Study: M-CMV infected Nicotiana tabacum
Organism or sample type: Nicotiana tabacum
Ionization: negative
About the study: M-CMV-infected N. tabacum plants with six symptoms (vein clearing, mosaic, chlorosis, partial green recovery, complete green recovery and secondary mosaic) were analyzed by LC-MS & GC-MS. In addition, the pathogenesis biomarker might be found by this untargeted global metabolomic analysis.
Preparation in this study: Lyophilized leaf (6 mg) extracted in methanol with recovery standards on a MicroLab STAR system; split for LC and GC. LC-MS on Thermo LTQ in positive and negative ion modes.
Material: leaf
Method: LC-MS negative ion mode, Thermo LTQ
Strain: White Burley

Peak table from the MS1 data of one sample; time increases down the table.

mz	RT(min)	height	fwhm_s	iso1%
765.6	5.54	5.2e3	2	-
666.0	5.54	4.5e3	6	-
521.6	5.54	3.1e3	11	-
547.6	5.54	2.7e3	14	-
175.0	5.54	2.4e3	16	-
358.1	5.54	2.3e3	3	-
770.9	5.54	2.0e3	5	-
779.8	5.54	1.8e3	2	-
200.3	5.54	1.7e3	7	-
652.2	5.55	6.4e3	9	-
655.2	5.55	4.5e3	4	-
643.6	5.55	3.2e3	3	-
478.7	5.55	3.1e3	4	-
581.3	5.55	3.0e3	4	-
639.8	5.55	2.5e3	3	-
723.6	5.55	2.1e3	8	-
111.0	5.55	1.8e3	6	-
798.8	5.55	1.5e3	3	-
902.6	5.56	6.1e3	6	-
895.3	5.56	5.6e3	8	-
665.2	5.56	5.5e3	2	-
367.5	5.56	4.4e3	7	-
699.5	5.56	4.0e3	5	-
904.6	5.56	3.4e3	5	78
606.7	5.56	3.3e3	6	-
591.8	5.56	2.6e3	2	-
537.5	5.56	2.5e3	9	-
763.7	5.57	4.6e3	2	-
360.5	5.57	4.0e3	7	-
666.4	5.57	3.8e3	5	-
94.1	5.57	3.4e3	5	-
971.0	5.57	2.1e3	5	-
278.5	5.57	1.8e3	2	-
588.8	5.57	1.3e3	4	-
639.2	5.57	5.9e3	5	-
611.3	5.57	2.6e3	11	-
930.9	5.57	2.2e3	2	-
705.7	5.57	1.5e3	5	-
849.2	5.58	6.2e3	3	64
714.6	5.58	4.3e3	5	-
653.8	5.58	3.7e3	7	-
911.2	5.58	2.9e3	5	-
683.5	5.58	2.9e3	2	64
182.2	5.58	1.9e3	3	-
608.7	5.58	1.8e3	8	-
741.7	5.59	5.5e3	2	-
595.0	5.59	5.4e3	4	-
815.6	5.59	5.3e3	1	-
711.6	5.59	3.9e3	5	-
356.2	5.59	3.7e3	17	-
806.6	5.59	3.6e3	12	-
146.4	5.59	3.4e3	3	-
368.6	5.59	3.2e3	7	-
703.4	5.59	3.1e3	2	42
725.7	5.59	2.7e3	3	-
900.6	5.59	1.7e3	3	-
915.8	5.59	1.6e3	4	-
729.7	5.59	4.2e3	8	54
775.7	5.59	3.9e3	14	-
918.0	5.59	3.6e3	2	-
836.3	5.59	2.7e3	3	-
781.6	5.59	2.6e3	5	-
465.9	5.59	2.5e3	3	-
686.5	5.59	2.3e3	2	-
435.5	5.60	6.4e3	3	-
709.5	5.60	6.2e3	8	-
88.1	5.60	2.8e3	10	-
865.3	5.60	2.2e3	3	-
896.2	5.60	1.9e3	2	-
503.7	5.60	1.7e3	3	-
469.3	5.60	1.6e3	5	-
201.3	5.60	1.3e3	4	-
396.9	5.61	6.2e3	10	-
392.3	5.61	5.7e3	5	-
609.5	5.61	2.9e3	3	-
843.7	5.61	2.9e3	3	-
697.7	5.61	2.7e3	3	-
139.1	5.61	1.7e3	5	-
592.1	5.61	6.4e3	3	-
680.4	5.61	5.1e3	4	-
841.5	5.61	4.5e3	2	-
751.6	5.61	2.4e3	14	-
228.4	5.61	2.4e3	5	-
326.3	5.61	1.2e3	5	-
193.1	5.61	1.1e3	3	-
423.4	5.62	6.6e3	2	37
401.6	5.62	4.6e3	3	-
144.3	5.62	3.9e3	3	-
807.7	5.62	3.0e3	2	-
321.4	5.62	2.9e3	3	-
676.7	5.62	2.8e3	5	-
685.8	5.62	2.5e3	4	-
776.8	5.62	2.4e3	9	-
787.7	5.62	2.0e3	4	-
929.1	5.62	1.9e3	5	-
891.8	5.62	1.8e3	6	-
370.8	5.62	1.7e3	2	-
480.6	5.62	1.6e3	2	-
631.7	5.62	1.6e3	2	-
207.2	5.62	1.6e3	5	-
626.9	5.62	1.4e3	5	-
156.2	5.62	1.2e3	3	-
398.3	5.63	6.2e3	2	-
638.2	5.63	5.6e3	4	-
954.2	5.63	4.3e3	5	88
727.2	5.63	3.5e3	2	-
685.1	5.63	3.2e3	3	-
100.1	5.63	2.6e3	11	-
904.2	5.63	2.2e3	4	-
628.4	5.63	2.2e3	4	-
391.2	5.63	1.9e3	3	-
798.9	5.63	1.6e3	2	-
780.3	5.63	1.6e3	4	-
789.1	5.63	5.6e3	4	-
639.0	5.63	5.6e3	2	-
328.6	5.63	5.2e3	7	-
692.3	5.63	4.6e3	14	-
537.4	5.63	3.7e3	2	44
690.1	5.63	3.5e3	11	-
420.6	5.63	3.4e3	14	-
374.8	5.63	3.4e3	3	-
360.5	5.63	3.2e3	10	-
777.7	5.63	2.7e3	3	-
640.7	5.63	2.6e3	3	-
342.7	5.63	2.2e3	3	-
739.5	5.63	2.0e3	6	-
376.2	5.63	2.0e3	5	-
482.6	5.63	2.0e3	5	-
845.1	5.64	4.4e3	2	-
313.4	5.64	3.3e3	10	-
615.5	5.64	2.9e3	6	-
688.7	5.64	2.8e3	10	-
264.4	5.64	2.7e3	4	-
627.8	5.64	2.5e3	6	-
641.8	5.64	2.4e3	6	-
752.6	5.64	2.4e3	17	-
564.8	5.64	2.2e3	6	-
98.1	5.64	1.7e3	9	-
693.5	5.65	4.2e3	6	-
443.5	5.65	3.9e3	3	-
782.7	5.65	3.8e3	9	-
383.0	5.65	3.7e3	9	-
591.1	5.65	3.3e3	3	-
465.4	5.65	3.3e3	3	-
249.2	5.65	2.5e3	2	-
434.7	5.65	2.3e3	10	-
457.4	5.65	2.3e3	7	-
724.9	5.65	2.0e3	2	-
365.1	5.65	1.9e3	5	-
209.2	5.65	1.6e3	3	-
107.9	5.65	1.2e3	6	-
692.8	5.66	5.9e3	2	-
762.8	5.66	5.7e3	20	-
341.5	5.66	5.2e3	3	-
358.2	5.66	4.9e3	3	-
715.7	5.66	4.4e3	3	63
953.4	5.66	4.4e3	4	-
665.9	5.66	4.0e3	7	-
844.2	5.66	3.9e3	5	-
563.7	5.66	3.5e3	8	-
853.5	5.66	9.3e2	3	-
374.4	5.66	4.9e3	7	-
830.4	5.66	4.2e3	10	-
463.5	5.66	3.0e3	7	-
587.8	5.66	2.3e3	3	-
942.0	5.66	2.0e3	8	-
384.8	5.66	1.9e3	3	-
970.7	5.66	1.3e3	4	-
197.2	5.66	1.2e3	5	-
301.5	5.67	6.4e3	2	-
291.4	5.67	5.9e3	2	-
379.8	5.67	5.8e3	3	-
806.3	5.67	4.6e3	3	48
298.5	5.67	2.5e3	8	-
931.2	5.67	2.3e3	4	-
687.2	5.67	2.2e3	3	-
817.4	5.67	2.1e3	3	-
314.5	5.67	2.0e3	4	-
363.4	5.67	1.1e3	4	-
617.7	5.68	2.4e3	3	-
779.7	5.68	2.0e3	3	-
589.8	5.68	1.6e3	3	-
816.4	5.68	1.4e3	4	-
801.7	5.68	1.4e3	4	-
738.8	5.69	4.0e3	3	-
507.5	5.69	3.8e3	3	-
642.8	5.69	3.7e3	9	65
695.6	5.69	3.1e3	6	-
168.1	5.69	2.1e3	12	-
754.7	5.69	1.2e3	3	-
624.9	5.69	1.1e3	7	-
580.3	5.69	5.6e3	1	-
680.4	5.69	5.4e3	3	-
639.2	5.69	5.0e3	4	-
673.8	5.69	3.6e3	18	-
682.4	5.69	3.3e3	4	-
684.5	5.69	3.1e3	3	-
733.6	5.69	3.0e3	2	41
676.0	5.69	2.2e3	3	-
312.5	5.69	1.9e3	4	-
